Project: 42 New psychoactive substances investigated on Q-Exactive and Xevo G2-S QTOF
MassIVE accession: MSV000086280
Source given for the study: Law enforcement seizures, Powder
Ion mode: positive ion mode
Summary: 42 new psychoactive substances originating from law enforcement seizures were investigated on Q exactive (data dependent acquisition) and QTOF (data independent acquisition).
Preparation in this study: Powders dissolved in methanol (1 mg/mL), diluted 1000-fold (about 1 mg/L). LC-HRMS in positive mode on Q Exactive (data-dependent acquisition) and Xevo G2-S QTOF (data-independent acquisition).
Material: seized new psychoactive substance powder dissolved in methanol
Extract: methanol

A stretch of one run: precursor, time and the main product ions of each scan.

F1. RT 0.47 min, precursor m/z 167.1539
{56.966, 3}
{84.960, 100}
{102.971, 12}
{120.981, 2}
{125.986, 3}
{142.967, 6}
{167.154, 57}

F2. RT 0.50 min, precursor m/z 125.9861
{56.966, 5}
{79.056, 3}
{81.071, 12}
{84.960, 87}
{102.965, 4}
{102.971, 21}
{120.982, 8}
{124.041, 3}
{124.078, 14}
{124.087, 100}

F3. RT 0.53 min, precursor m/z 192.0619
{82.014, 6}
{86.994, 7}
{100.025, 15}
{105.004, 7}
{110.010, 12}
{128.019, 100}
{129.022, 15}
{130.018, 12}
{146.030, 23}
{166.982, 5}

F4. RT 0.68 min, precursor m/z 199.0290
{74.097, 22}
{78.998, 10}
{97.008, 20}
{100.076, 7}
{106.992, 53}
{125.003, 100}
{128.951, 6}
{158.003, 43}
{174.985, 9}
{176.013, 24}

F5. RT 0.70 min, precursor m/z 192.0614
{59.050, 8}
{82.015, 5}
{86.994, 7}
{100.025, 14}
{105.004, 7}
{110.010, 15}
{128.019, 100}
{129.022, 14}
{130.018, 12}
{146.030, 20}

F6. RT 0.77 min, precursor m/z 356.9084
{75.993, 3}
{90.977, 100}
{92.116, 4}
{220.935, 36}
{288.922, 25}

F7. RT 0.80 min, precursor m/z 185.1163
{84.960, 100}
{102.971, 17}
{107.086, 4}
{113.964, 6}
{120.982, 5}
{121.103, 3}
{125.986, 9}
{143.997, 17}
{149.098, 3}
{167.109, 4}

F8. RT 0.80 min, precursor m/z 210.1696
{60.082, 4}
{84.960, 100}
{85.965, 5}
{86.957, 3}
{88.953, 10}
{102.971, 18}
{120.983, 4}
{125.987, 10}
{143.997, 23}
{147.992, 4}

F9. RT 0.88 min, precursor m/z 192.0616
{59.050, 21}
{82.015, 5}
{86.994, 8}
{100.025, 13}
{105.005, 6}
{110.010, 12}
{128.020, 100}
{129.022, 16}
{130.019, 11}
{146.030, 22}

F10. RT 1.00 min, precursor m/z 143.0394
{59.061, 5}
{62.930, 12}
{70.014, 3}
{79.019, 19}
{84.960, 17}
{88.024, 21}
{102.971, 4}
{103.957, 6}
{120.024, 15}
{121.966, 100}

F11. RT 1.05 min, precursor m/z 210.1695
{59.050, 4}
{84.960, 100}
{85.965, 3}
{88.953, 10}
{102.971, 16}
{120.981, 6}
{125.986, 11}
{143.997, 22}
{147.990, 3}
{162.009, 4}

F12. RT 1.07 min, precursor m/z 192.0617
{59.050, 23}
{82.015, 5}
{86.994, 6}
{100.025, 15}
{105.005, 6}
{110.009, 12}
{128.020, 100}
{129.022, 16}
{130.017, 11}
{146.030, 21}

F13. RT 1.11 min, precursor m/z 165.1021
{59.050, 2}
{84.960, 100}
{87.046, 2}
{102.971, 15}
{120.981, 4}
{125.987, 3}
{143.999, 5}
{148.078, 3}
{165.102, 10}

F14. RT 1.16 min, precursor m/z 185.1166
{84.960, 100}
{102.972, 19}
{107.087, 5}
{109.065, 3}
{113.964, 6}
{120.981, 5}
{125.986, 9}
{143.997, 19}
{149.098, 3}
{167.109, 5}

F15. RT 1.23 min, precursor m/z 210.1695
{59.050, 4}
{84.960, 100}
{86.956, 4}
{88.953, 10}
{102.971, 19}
{120.981, 6}
{125.986, 14}
{143.997, 26}
{147.990, 4}
{162.010, 3}

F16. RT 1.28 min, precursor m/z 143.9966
{59.061, 4}
{62.930, 14}
{79.019, 12}
{81.071, 4}
{84.960, 17}
{88.024, 7}
{102.971, 4}
{103.957, 6}
{120.024, 8}
{121.966, 100}

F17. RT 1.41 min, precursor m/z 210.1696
{59.050, 3}
{84.960, 100}
{85.964, 3}
{88.953, 11}
{102.972, 18}
{120.983, 4}
{125.986, 12}
{143.997, 24}
{147.990, 4}
{162.007, 3}

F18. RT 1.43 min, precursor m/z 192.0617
{59.050, 22}
{86.994, 6}
{100.025, 15}
{105.004, 7}
{110.010, 12}
{118.037, 5}
{128.019, 100}
{129.022, 15}
{130.019, 13}
{146.030, 21}

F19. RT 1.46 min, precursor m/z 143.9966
{59.061, 4}
{62.930, 14}
{79.019, 12}
{81.071, 4}
{84.960, 18}
{88.024, 9}
{102.972, 3}
{103.957, 7}
{120.024, 7}
{121.966, 100}

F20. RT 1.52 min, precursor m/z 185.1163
{81.070, 4}
{84.960, 100}
{102.971, 19}
{107.087, 4}
{113.964, 6}
{120.983, 7}
{125.986, 10}
{143.997, 19}
{162.010, 3}
{167.109, 4}

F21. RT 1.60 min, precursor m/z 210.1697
{59.050, 5}
{84.960, 100}
{85.965, 4}
{88.953, 11}
{102.971, 19}
{120.981, 4}
{125.986, 13}
{143.997, 27}
{147.990, 3}
{162.010, 4}

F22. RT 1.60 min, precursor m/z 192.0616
{59.050, 23}
{86.994, 7}
{100.025, 14}
{105.004, 7}
{110.009, 12}
{128.020, 100}
{129.021, 16}
{130.017, 11}
{146.030, 23}
{151.036, 5}

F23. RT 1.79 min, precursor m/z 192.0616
{59.050, 23}
{82.015, 5}
{86.994, 7}
{100.025, 14}
{105.004, 7}
{110.010, 14}
{128.019, 100}
{129.022, 17}
{130.018, 11}
{146.030, 22}

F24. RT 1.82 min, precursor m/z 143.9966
{59.061, 4}
{62.930, 14}
{79.019, 14}
{81.071, 5}
{84.960, 18}
{88.024, 9}
{102.971, 3}
{103.957, 7}
{120.024, 7}
{121.966, 100}

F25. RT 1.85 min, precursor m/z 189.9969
{59.050, 6}
{86.994, 6}
{100.025, 12}
{105.004, 5}
{110.010, 12}
{128.019, 100}
{146.030, 21}
{149.023, 12}
{164.983, 13}
{166.981, 20}

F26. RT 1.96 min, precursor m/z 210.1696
{59.050, 3}
{84.960, 100}
{85.964, 5}
{86.957, 3}
{88.953, 9}
{102.971, 16}
{120.981, 4}
{125.986, 14}
{143.997, 24}
{147.990, 4}

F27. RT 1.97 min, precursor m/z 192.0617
{59.050, 22}
{82.014, 6}
{86.993, 7}
{100.025, 17}
{105.004, 7}
{110.009, 15}
{128.020, 100}
{129.021, 17}
{130.019, 13}
{146.030, 23}

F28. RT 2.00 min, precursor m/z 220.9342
{58.087, 5}
{84.961, 8}
{87.045, 100}
{90.977, 57}
{101.061, 11}
{111.970, 12}
{149.025, 10}
{157.974, 7}
{193.911, 6}
{207.076, 6}

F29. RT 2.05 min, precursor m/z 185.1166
{84.960, 100}
{102.971, 18}
{107.086, 6}
{109.065, 3}
{113.964, 6}
{120.981, 5}
{125.986, 11}
{143.997, 19}
{149.098, 3}
{167.107, 5}

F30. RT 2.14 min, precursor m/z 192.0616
{59.050, 21}
{82.015, 5}
{86.994, 6}
{100.025, 15}
{105.005, 5}
{110.010, 13}
{128.019, 100}
{129.022, 15}
{130.019, 12}
{146.030, 23}

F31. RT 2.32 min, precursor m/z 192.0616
{59.050, 20}
{82.014, 6}
{86.994, 6}
{100.025, 15}
{105.004, 7}
{110.009, 13}
{128.020, 100}
{129.022, 17}
{130.019, 12}
{146.030, 21}

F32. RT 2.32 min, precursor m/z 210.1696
{59.050, 3}
{84.960, 100}
{85.964, 4}
{86.956, 3}
{88.953, 9}
{102.971, 16}
{120.981, 5}
{125.987, 12}
{143.997, 25}
{162.007, 3}

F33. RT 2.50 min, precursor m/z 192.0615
{59.050, 23}
{82.015, 6}
{86.994, 8}
{100.025, 13}
{105.005, 6}
{110.010, 13}
{128.019, 100}
{129.022, 16}
{130.019, 12}
{146.030, 20}

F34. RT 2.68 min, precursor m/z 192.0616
{59.050, 21}
{86.994, 7}
{100.025, 16}
{105.004, 8}
{110.010, 12}
{128.019, 100}
{129.022, 16}
{130.019, 13}
{146.030, 24}
{151.036, 5}

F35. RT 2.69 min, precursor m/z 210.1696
{59.050, 4}
{84.960, 100}
{86.957, 3}
{88.953, 9}
{102.971, 16}
{120.981, 5}
{125.986, 11}
{143.997, 22}
{147.992, 4}
{162.007, 3}

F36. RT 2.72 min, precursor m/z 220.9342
{79.870, 7}
{84.961, 8}
{87.045, 100}
{90.973, 12}
{90.977, 64}
{101.061, 9}
{111.970, 12}
{139.965, 13}
{157.976, 8}
{158.973, 7}

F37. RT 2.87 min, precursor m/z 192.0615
{59.050, 23}
{82.015, 6}
{86.993, 7}
{100.025, 15}
{105.004, 6}
{110.009, 13}
{128.020, 100}
{129.022, 15}
{130.017, 12}
{146.030, 23}

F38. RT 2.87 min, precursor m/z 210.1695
{59.050, 4}
{84.960, 100}
{85.964, 4}
{88.953, 10}
{102.971, 18}
{120.981, 4}
{125.987, 12}
{143.997, 23}
{147.990, 3}
{162.007, 3}

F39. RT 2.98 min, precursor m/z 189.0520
{59.051, 9}
{88.954, 7}
{122.963, 24}
{124.960, 14}
{149.023, 50}
{153.091, 15}
{164.983, 100}
{166.982, 77}
{171.104, 9}
{187.098, 7}

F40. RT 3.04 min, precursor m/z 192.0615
{59.050, 20}
{86.994, 6}
{100.025, 14}
{105.004, 6}
{110.009, 12}
{128.019, 100}
{129.022, 15}
{130.017, 13}
{146.030, 23}
{151.035, 6}

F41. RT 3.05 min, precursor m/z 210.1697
{59.050, 3}
{84.960, 100}
{85.964, 4}
{86.957, 3}
{88.953, 9}
{102.971, 18}
{120.981, 4}
{125.986, 13}
{143.997, 22}
{162.008, 3}

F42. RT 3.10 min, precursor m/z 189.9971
{82.014, 5}
{100.025, 12}
{105.004, 5}
{110.009, 12}
{128.019, 100}
{146.030, 20}
{149.023, 12}
{151.036, 5}
{164.983, 12}
{166.982, 16}

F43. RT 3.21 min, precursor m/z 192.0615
{59.050, 19}
{82.014, 6}
{86.993, 7}
{100.025, 16}
{105.004, 6}
{110.009, 12}
{128.019, 100}
{129.021, 16}
{130.017, 12}
{146.030, 23}

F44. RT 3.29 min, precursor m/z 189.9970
{82.015, 5}
{86.994, 5}
{100.025, 13}
{110.009, 12}
{128.019, 100}
{146.030, 22}
{149.023, 14}
{151.036, 5}
{164.983, 13}
{166.981, 16}

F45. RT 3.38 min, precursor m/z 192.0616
{59.050, 19}
{82.014, 5}
{86.994, 8}
{100.025, 14}
{105.005, 7}
{110.010, 12}
{128.019, 100}
{129.022, 15}
{130.019, 11}
{146.030, 22}

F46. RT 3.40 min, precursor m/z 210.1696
{59.050, 4}
{84.960, 100}
{85.964, 4}
{86.956, 3}
{88.953, 10}
{102.971, 18}
{120.983, 5}
{125.986, 13}
{143.997, 23}
{162.007, 3}

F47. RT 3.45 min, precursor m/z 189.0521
{59.050, 6}
{88.954, 7}
{122.962, 27}
{124.960, 14}
{149.023, 51}
{153.091, 14}
{164.983, 100}
{166.982, 73}
{171.104, 7}
{187.096, 4}

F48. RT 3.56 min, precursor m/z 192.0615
{59.050, 16}
{86.994, 7}
{100.025, 14}
{105.004, 7}
{110.010, 12}
{128.019, 100}
{129.022, 17}
{130.019, 10}
{146.030, 21}
{151.036, 6}

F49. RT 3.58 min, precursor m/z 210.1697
{59.050, 4}
{84.960, 100}
{85.964, 3}
{88.953, 8}
{102.971, 17}
{120.981, 5}
{125.986, 14}
{143.997, 26}
{147.990, 3}
{162.009, 3}

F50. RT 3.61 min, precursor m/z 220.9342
{52.041, 4}
{53.007, 5}
{84.961, 10}
{87.045, 100}
{90.977, 52}
{91.008, 6}
{101.061, 7}
{111.970, 9}
{157.975, 6}

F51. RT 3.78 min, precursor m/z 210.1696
{84.960, 100}
{85.964, 3}
{86.956, 4}
{88.953, 9}
{102.971, 17}
{120.981, 4}
{125.986, 13}
{143.997, 26}
{147.992, 3}
{162.007, 4}

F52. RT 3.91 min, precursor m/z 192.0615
{59.050, 18}
{82.015, 5}
{86.994, 7}
{100.025, 14}
{105.004, 7}
{110.009, 13}
{128.019, 100}
{129.022, 17}
{130.019, 11}
{146.030, 26}

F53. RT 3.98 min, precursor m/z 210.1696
{84.960, 100}
{85.964, 4}
{88.953, 10}
{102.971, 17}
{120.981, 4}
{125.986, 13}
{143.997, 25}
{145.000, 3}
{147.992, 3}
{162.007, 3}

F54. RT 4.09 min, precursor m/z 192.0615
{59.050, 19}
{82.014, 6}
{86.994, 6}
{100.025, 15}
{105.005, 7}
{110.009, 11}
{128.019, 100}
{129.022, 16}
{130.018, 11}
{146.030, 20}

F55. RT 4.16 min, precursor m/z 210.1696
{59.050, 3}
{84.960, 100}
{85.964, 3}
{86.957, 3}
{88.953, 9}
{102.971, 18}
{120.981, 5}
{125.986, 14}
{143.997, 26}
{145.001, 3}

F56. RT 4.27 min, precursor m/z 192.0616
{59.050, 16}
{86.994, 7}
{100.025, 16}
{105.004, 9}
{110.009, 13}
{128.020, 100}
{129.021, 17}
{130.019, 11}
{146.030, 23}
{151.036, 7}

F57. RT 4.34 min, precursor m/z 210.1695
{59.050, 3}
{84.960, 100}
{85.965, 4}
{88.953, 9}
{102.972, 16}
{120.982, 4}
{125.986, 13}
{143.997, 23}
{145.000, 3}
{162.007, 3}

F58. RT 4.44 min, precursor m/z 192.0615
{59.050, 16}
{86.994, 6}
{100.026, 14}
{105.005, 6}
{110.010, 12}
{128.019, 100}
{129.022, 16}
{130.019, 11}
{146.030, 24}
{151.035, 7}

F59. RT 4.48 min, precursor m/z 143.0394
{59.061, 5}
{60.045, 2}
{62.930, 15}
{70.014, 2}
{79.019, 14}
{84.960, 3}
{88.025, 11}
{103.957, 7}
{120.025, 4}
{121.966, 100}

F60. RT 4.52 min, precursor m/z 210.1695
{59.050, 3}
{84.960, 100}
{85.964, 3}
{88.953, 9}
{102.971, 17}
{120.981, 5}
{125.986, 12}
{143.997, 24}
{145.000, 3}
{162.007, 3}

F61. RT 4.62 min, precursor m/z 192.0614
{59.050, 14}
{86.994, 6}
{100.025, 14}
{105.004, 7}
{110.009, 12}
{128.019, 100}
{129.022, 16}
{130.019, 12}
{146.030, 22}
{151.035, 6}

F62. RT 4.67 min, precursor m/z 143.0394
{56.966, 2}
{59.061, 5}
{62.930, 14}
{70.013, 4}
{79.019, 14}
{84.960, 3}
{88.024, 12}
{103.957, 8}
{120.024, 5}
{121.966, 100}

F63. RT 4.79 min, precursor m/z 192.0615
{59.050, 15}
{86.994, 7}
{100.025, 14}
{105.004, 7}
{110.010, 12}
{128.019, 100}
{129.022, 15}
{130.019, 11}
{146.030, 23}
{151.035, 6}

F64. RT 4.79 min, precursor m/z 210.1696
{59.050, 3}
{84.960, 100}
{85.965, 4}
{86.956, 3}
{88.953, 10}
{102.971, 17}
{120.983, 4}
{125.986, 12}
{143.997, 24}
{147.992, 3}

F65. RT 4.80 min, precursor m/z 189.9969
{82.015, 5}
{86.994, 6}
{100.025, 13}
{110.009, 12}
{128.019, 100}
{146.030, 22}
{149.023, 10}
{151.036, 6}
{164.983, 10}
{166.981, 15}

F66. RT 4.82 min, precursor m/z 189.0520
{59.050, 7}
{121.968, 4}
{122.962, 28}
{124.961, 16}
{135.082, 4}
{149.023, 45}
{153.091, 17}
{164.983, 100}
{166.981, 67}
{187.098, 8}

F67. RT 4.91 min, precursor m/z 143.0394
{59.061, 5}
{62.930, 14}
{79.019, 12}
{84.960, 2}
{88.024, 10}
{103.957, 7}
{120.025, 4}
{121.966, 100}

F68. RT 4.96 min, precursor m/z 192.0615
{59.050, 16}
{86.994, 6}
{100.025, 13}
{105.005, 7}
{110.010, 13}
{128.019, 100}
{129.022, 15}
{130.018, 10}
{146.030, 22}
{151.036, 5}

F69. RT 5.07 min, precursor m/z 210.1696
{59.050, 3}
{84.960, 100}
{85.964, 4}
{86.957, 3}
{88.953, 10}
{102.971, 17}
{120.981, 5}
{125.986, 14}
{143.997, 27}
{145.001, 3}

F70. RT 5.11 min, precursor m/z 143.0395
{59.061, 4}
{62.930, 13}
{70.014, 3}
{79.019, 18}
{84.960, 3}
{88.024, 16}
{103.957, 8}
{120.024, 4}
{121.966, 100}

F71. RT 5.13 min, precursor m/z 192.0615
{59.050, 14}
{86.994, 7}
{100.025, 17}
{105.004, 7}
{110.010, 12}
{128.019, 100}
{129.022, 17}
{130.019, 11}
{146.030, 22}
{151.035, 6}

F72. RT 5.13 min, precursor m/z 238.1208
{109.045, 31}
{123.024, 7}
{136.056, 37}
{137.059, 3}
{178.103, 100}
{179.087, 24}
{179.106, 15}
{196.113, 7}
{220.150, 24}
{221.153, 4}

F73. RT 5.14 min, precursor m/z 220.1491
{87.045, 2}
{109.045, 3}
{135.060, 3}
{136.056, 34}
{137.060, 3}
{178.103, 100}
{179.106, 14}
{220.150, 98}

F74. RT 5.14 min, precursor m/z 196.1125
{109.045, 61}
{123.024, 14}
{130.019, 5}
{135.048, 8}
{136.056, 85}
{137.059, 7}
{178.103, 100}
{179.089, 26}
{179.108, 14}
{196.114, 16}

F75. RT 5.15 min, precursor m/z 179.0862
{56.966, 7}
{109.045, 83}
{110.050, 8}
{123.025, 3}
{135.049, 6}
{136.056, 100}
{137.041, 3}
{137.059, 10}
{161.078, 3}
{179.089, 25}

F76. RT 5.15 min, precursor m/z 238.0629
{109.045, 30}
{123.024, 6}
{136.056, 36}
{178.103, 100}
{179.087, 23}
{179.106, 12}
{180.090, 4}
{196.113, 9}
{220.150, 25}
{221.153, 5}

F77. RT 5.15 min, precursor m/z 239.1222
{109.045, 32}
{123.024, 6}
{136.056, 35}
{137.059, 4}
{178.103, 100}
{179.087, 23}
{179.106, 15}
{196.114, 6}
{220.150, 22}
{221.153, 5}

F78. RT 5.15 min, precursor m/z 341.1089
{123.026, 8}
{136.056, 16}
{178.103, 34}
{236.145, 100}
{237.148, 14}
{254.004, 11}
{316.077, 42}
{317.080, 8}
{318.097, 31}
{320.091, 13}

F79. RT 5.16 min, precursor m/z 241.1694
{109.045, 20}
{110.049, 20}
{136.056, 19}
{137.059, 26}
{178.103, 27}
{179.106, 91}
{180.090, 21}
{180.109, 11}
{221.153, 26}
{239.164, 100}

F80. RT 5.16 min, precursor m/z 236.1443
{109.045, 28}
{123.024, 6}
{136.056, 30}
{178.102, 100}
{179.086, 26}
{196.113, 9}
{220.149, 29}

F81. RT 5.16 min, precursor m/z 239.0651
{109.045, 34}
{110.048, 4}
{123.024, 8}
{136.056, 40}
{137.059, 4}
{178.103, 100}
{179.087, 27}
{179.106, 16}
{196.113, 8}
{220.150, 25}

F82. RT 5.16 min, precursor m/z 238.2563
{109.045, 33}
{110.049, 3}
{123.024, 8}
{136.056, 42}
{178.103, 100}
{179.087, 25}
{179.106, 13}
{196.113, 7}
{220.150, 25}
{221.153, 6}

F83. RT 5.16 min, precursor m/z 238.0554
{109.045, 30}
{123.024, 6}
{136.056, 35}
{137.059, 3}
{178.103, 100}
{179.087, 24}
{179.106, 13}
{196.113, 7}
{220.150, 23}
{221.154, 4}

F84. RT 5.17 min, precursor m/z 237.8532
{109.045, 30}
{123.024, 6}
{136.056, 37}
{178.103, 100}
{179.087, 24}
{179.106, 13}
{180.090, 3}
{196.113, 8}
{220.150, 28}
{221.153, 4}

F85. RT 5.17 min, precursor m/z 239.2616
{109.045, 40}
{110.049, 4}
{123.024, 9}
{136.056, 50}
{137.059, 4}
{178.103, 100}
{179.087, 23}
{179.106, 16}
{196.113, 7}
{220.150, 20}

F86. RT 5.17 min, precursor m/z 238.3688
{109.045, 28}
{123.024, 7}
{136.056, 36}
{137.059, 3}
{178.103, 100}
{179.087, 25}
{179.106, 13}
{196.114, 8}
{220.150, 26}
{221.153, 4}

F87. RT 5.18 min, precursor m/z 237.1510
{109.045, 29}
{123.024, 7}
{136.056, 34}
{178.103, 100}
{179.087, 24}
{179.106, 5}
{196.113, 7}
{220.150, 27}
{221.153, 2}

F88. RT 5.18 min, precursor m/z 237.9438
{109.045, 30}
{123.024, 8}
{136.056, 38}
{137.059, 3}
{178.103, 100}
{179.087, 23}
{179.106, 12}
{196.113, 8}
{220.150, 22}
{221.153, 5}

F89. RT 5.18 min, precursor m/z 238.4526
{109.045, 34}
{123.024, 7}
{136.056, 40}
{137.061, 4}
{178.103, 100}
{179.089, 24}
{179.108, 14}
{196.113, 8}
{220.150, 25}
{221.156, 4}

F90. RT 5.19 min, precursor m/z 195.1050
{59.050, 4}
{89.061, 6}
{109.045, 39}
{123.026, 8}
{129.022, 5}
{130.019, 9}
{136.056, 58}
{178.103, 100}
{179.089, 29}
{179.108, 10}

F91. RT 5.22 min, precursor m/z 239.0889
{109.045, 32}
{123.026, 7}
{136.056, 33}
{137.061, 2}
{178.103, 100}
{179.089, 24}
{179.108, 15}
{196.116, 9}
{220.150, 26}
{221.157, 3}

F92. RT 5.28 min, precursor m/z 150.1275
{82.015, 10}
{86.993, 14}
{89.060, 100}
{100.025, 32}
{105.004, 14}
{110.009, 12}
{118.035, 15}
{128.020, 80}
{146.030, 18}
{150.128, 57}

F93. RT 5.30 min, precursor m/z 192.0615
{59.050, 17}
{86.994, 6}
{100.025, 15}
{105.004, 7}
{110.010, 12}
{128.019, 100}
{129.020, 15}
{130.018, 11}
{146.030, 24}
{151.035, 8}

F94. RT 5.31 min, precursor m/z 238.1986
{109.045, 26}
{123.024, 7}
{136.056, 31}
{178.103, 100}
{179.087, 24}
{179.106, 13}
{180.091, 4}
{196.114, 7}
{220.150, 26}
{221.153, 5}

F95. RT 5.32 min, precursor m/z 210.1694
{84.960, 100}
{85.964, 3}
{86.956, 3}
{88.953, 10}
{102.971, 17}
{120.981, 5}
{125.986, 14}
{143.997, 27}
{147.990, 3}
{162.007, 3}

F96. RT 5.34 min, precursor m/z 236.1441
{70.066, 3}
{109.045, 27}
{123.024, 7}
{136.056, 30}
{178.103, 100}
{179.087, 26}
{194.097, 10}
{196.113, 9}
{220.150, 28}
{236.144, 6}

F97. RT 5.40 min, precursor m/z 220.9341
{53.054, 5}
{84.961, 10}
{87.046, 100}
{90.977, 43}
{101.061, 8}
{111.970, 12}
{127.826, 5}
{139.964, 9}
{157.976, 12}
{178.104, 8}

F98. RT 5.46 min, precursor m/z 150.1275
{86.994, 13}
{89.060, 100}
{100.025, 34}
{105.004, 17}
{110.009, 9}
{118.035, 12}
{128.019, 73}
{134.060, 10}
{146.030, 21}
{150.128, 59}

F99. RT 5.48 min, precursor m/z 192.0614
{59.050, 16}
{86.994, 7}
{100.025, 15}
{105.004, 7}
{110.009, 13}
{128.019, 100}
{129.022, 16}
{130.018, 11}
{146.030, 23}
{151.035, 7}

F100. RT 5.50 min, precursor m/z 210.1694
{59.050, 3}
{84.960, 100}
{85.964, 4}
{86.956, 3}
{88.953, 10}
{102.971, 17}
{120.981, 4}
{125.986, 12}
{143.997, 24}
{162.008, 3}

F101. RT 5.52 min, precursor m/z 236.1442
{70.066, 5}
{109.045, 27}
{123.024, 8}
{136.056, 30}
{178.103, 100}
{179.087, 25}
{194.097, 14}
{196.114, 9}
{220.150, 29}
{236.145, 9}

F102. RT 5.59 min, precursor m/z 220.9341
{74.923, 5}
{84.961, 8}
{87.045, 100}
{90.978, 29}
{99.045, 6}
{101.061, 6}
{110.032, 5}
{111.969, 11}
{157.975, 9}
{217.268, 5}

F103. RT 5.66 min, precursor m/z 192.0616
{59.050, 14}
{86.994, 7}
{100.025, 15}
{105.004, 8}
{110.010, 12}
{128.019, 100}
{129.022, 14}
{130.018, 12}
{146.030, 22}
{151.036, 6}

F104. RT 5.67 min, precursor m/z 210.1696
{59.050, 3}
{84.960, 100}
{85.964, 4}
{86.956, 3}
{88.953, 10}
{102.971, 17}
{120.981, 4}
{125.986, 12}
{143.997, 24}
{162.008, 3}

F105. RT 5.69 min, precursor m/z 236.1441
{101.061, 7}
{109.045, 27}
{123.026, 6}
{136.056, 31}
{178.103, 100}
{179.087, 27}
{194.100, 16}
{196.113, 9}
{220.150, 25}
{236.145, 11}

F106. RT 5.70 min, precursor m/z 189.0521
{59.050, 3}
{122.962, 20}
{123.966, 3}
{124.961, 10}
{149.023, 35}
{153.093, 9}
{164.983, 100}
{166.982, 65}
{171.103, 3}
{187.096, 6}

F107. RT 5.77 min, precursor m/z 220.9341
{84.961, 9}
{87.045, 100}
{90.978, 36}
{91.017, 7}
{111.970, 15}
{113.123, 7}

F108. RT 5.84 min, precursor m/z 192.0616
{59.050, 14}
{86.994, 7}
{100.025, 15}
{105.004, 8}
{110.009, 12}
{128.019, 100}
{129.022, 17}
{130.018, 12}
{146.030, 22}
{151.035, 8}

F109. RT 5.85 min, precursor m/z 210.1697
{84.960, 100}
{85.964, 4}
{86.956, 3}
{88.953, 9}
{102.971, 15}
{120.981, 5}
{125.986, 12}
{143.997, 23}
{145.001, 3}
{162.008, 4}

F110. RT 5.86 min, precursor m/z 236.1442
{101.060, 9}
{109.045, 24}
{123.024, 9}
{136.056, 31}
{170.958, 7}
{178.103, 100}
{179.087, 25}
{194.098, 20}
{220.150, 25}
{236.145, 9}

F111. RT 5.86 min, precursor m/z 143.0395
{59.061, 4}
{62.930, 14}
{70.014, 3}
{79.019, 15}
{88.024, 12}
{103.957, 6}
{120.024, 3}
{121.966, 100}

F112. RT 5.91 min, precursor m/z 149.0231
{64.928, 24}
{73.066, 8}
{86.993, 9}
{89.060, 37}
{100.025, 19}
{105.004, 9}
{123.965, 100}
{128.019, 43}
{146.030, 12}
{149.023, 25}

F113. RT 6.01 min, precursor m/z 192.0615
{59.050, 13}
{86.994, 6}
{100.025, 15}
{105.004, 7}
{110.009, 14}
{128.019, 100}
{129.022, 16}
{130.017, 12}
{146.030, 21}
{151.035, 7}

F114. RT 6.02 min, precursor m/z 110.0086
{67.055, 24}
{69.046, 18}
{69.071, 10}
{108.081, 100}

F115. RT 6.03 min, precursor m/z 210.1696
{59.050, 3}
{84.960, 100}
{85.965, 4}
{86.956, 3}
{88.953, 9}
{102.971, 18}
{120.982, 4}
{125.986, 14}
{143.997, 26}
{162.007, 4}

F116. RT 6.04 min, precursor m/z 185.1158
{84.960, 100}
{98.986, 8}
{102.971, 21}
{107.086, 9}
{113.964, 10}
{120.981, 8}
{121.968, 10}
{125.987, 12}
{143.997, 23}
{167.107, 8}

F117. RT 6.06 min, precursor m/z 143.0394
{59.061, 4}
{62.930, 13}
{70.014, 3}
{79.019, 18}
{88.024, 16}
{103.957, 7}
{120.025, 4}
{121.966, 100}

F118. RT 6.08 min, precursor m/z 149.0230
{64.928, 22}
{89.060, 31}
{100.025, 17}
{105.005, 8}
{118.035, 7}
{123.965, 100}
{124.969, 6}
{128.019, 40}
{146.030, 8}
{149.023, 16}
